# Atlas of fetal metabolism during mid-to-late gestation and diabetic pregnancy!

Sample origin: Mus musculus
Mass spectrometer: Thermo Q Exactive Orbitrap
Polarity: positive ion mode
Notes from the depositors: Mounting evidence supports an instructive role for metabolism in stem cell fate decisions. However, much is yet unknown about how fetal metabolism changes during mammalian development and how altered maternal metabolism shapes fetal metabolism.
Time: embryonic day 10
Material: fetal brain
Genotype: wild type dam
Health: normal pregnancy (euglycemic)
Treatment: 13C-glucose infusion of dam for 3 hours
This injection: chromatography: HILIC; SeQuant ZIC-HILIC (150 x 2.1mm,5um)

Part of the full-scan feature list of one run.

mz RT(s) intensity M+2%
182.0235 1347 6.7e4 -
141.0507 1347 3.9e4 -
167.0465 1347 7.4e3 -
188.0241 1347 7.0e3 -
140.0211 1347 6.5e3 -
437.9239 1347 5.8e3 -
271.0898 1347 5.6e3 -
171.0893 1347 5.1e3 -
139.9820 1347 5.0e3 -
232.1176 1347 3.8e3 -
204.1596 1347 3.5e3 -
168.0436 1351 9.3e3 -
282.9725 1351 6.9e3 -
341.9371 1351 6.3e3 -
129.0910 1351 4.5e3 -
183.0979 1351 3.8e3 -
180.9392 1351 3.8e3 -
212.0575 1354 3.0e4 -
198.0968 1354 1.4e4 -
143.0483 1354 6.4e3 -
118.1006 1354 5.4e3 -
123.0404 1358 7.1e4 -
97.9917 1358 4.7e4 -
135.0666 1358 3.1e4 -
136.9497 1358 2.1e4 -
96.9577 1358 1.9e4 -
197.0088 1358 1.6e4 -
239.9637 1358 1.3e4 -
304.9362 1358 1.1e4 -
182.0287 1358 7.5e3 -
116.0021 1358 7.0e3 -
143.0302 1358 6.7e3 -
240.9975 1358 6.7e3 -
171.1722 1358 5.9e3 -
196.0392 1358 5.8e3 -
178.9927 1358 5.6e3 -
212.9853 1358 4.8e3 -
236.8973 1358 4.1e3 -
153.9576 1358 3.9e3 -
212.1775 1361 6.4e4 -
